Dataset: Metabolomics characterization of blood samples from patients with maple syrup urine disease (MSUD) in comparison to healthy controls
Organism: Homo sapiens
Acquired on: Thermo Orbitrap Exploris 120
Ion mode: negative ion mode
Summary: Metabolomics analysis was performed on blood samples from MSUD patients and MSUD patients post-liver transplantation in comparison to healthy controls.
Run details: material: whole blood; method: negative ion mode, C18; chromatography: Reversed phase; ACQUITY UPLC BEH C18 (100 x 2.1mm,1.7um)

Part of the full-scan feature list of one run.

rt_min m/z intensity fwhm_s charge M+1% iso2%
6.26 284.2228 6.1e5 3 - - -
6.26 386.2367 5.2e5 3 - - -
6.26 546.2825 5.0e5 3 - - -
6.26 404.2470 4.2e5 3 - - -
6.26 251.8380 3.3e5 13 - - -
6.26 507.2719 6.4e5 5 1 39 -
6.26 464.2774 5.6e5 3 - - -
6.26 319.8169 4.5e5 10 - - -
6.26 533.2875 3.8e5 4 - - -
6.26 297.8167 3.6e5 13 - - -
6.26 119.9066 3.6e5 13 - - -
6.26 315.2537 3.3e5 7 - - -
6.26 557.2871 2.9e5 3 - - -
6.27 243.1963 2.1e6 3 - - -
6.27 221.8883 1.5e6 17 - - -
6.27 299.2590 1.4e6 3 1 19 -
6.27 374.2466 1.3e6 2 - - -
6.27 338.2700 9.0e5 2 - - -
6.27 621.3035 7.8e5 4 - - -
6.27 766.5138 4.2e5 11 - - -
6.27 779.5613 4.1e5 12 - - -
6.27 718.5381 3.7e5 18 - - -
6.27 369.7519 3.5e5 13 - - -
6.27 581.3207 3.0e5 4 - - -
6.28 293.1792 3.2e6 4 1 23 -
6.28 463.2934 2.5e6 2 1 21 -
6.28 768.5307 1.1e6 13 1 50 -
6.28 197.7973 9.5e5 11 - - -
6.28 434.2672 8.2e5 4 - - -
6.28 195.7996 7.1e5 16 - - -
6.28 376.2435 3.7e5 3 - - -
6.28 441.1012 2.9e5 2 - - -
6.29 337.1841 8.0e5 5 - - -
6.29 287.2227 6.4e5 6 - - -
6.29 239.7602 5.2e5 19 - - -
6.29 660.5161 4.1e5 3 - - -
6.29 542.3010 4.0e5 3 - - -
6.30 383.1425 2.7e6 5 1 23 33
6.30 269.2122 2.3e6 4 1 20 -
6.30 422.2673 1.3e6 3 1 24 -
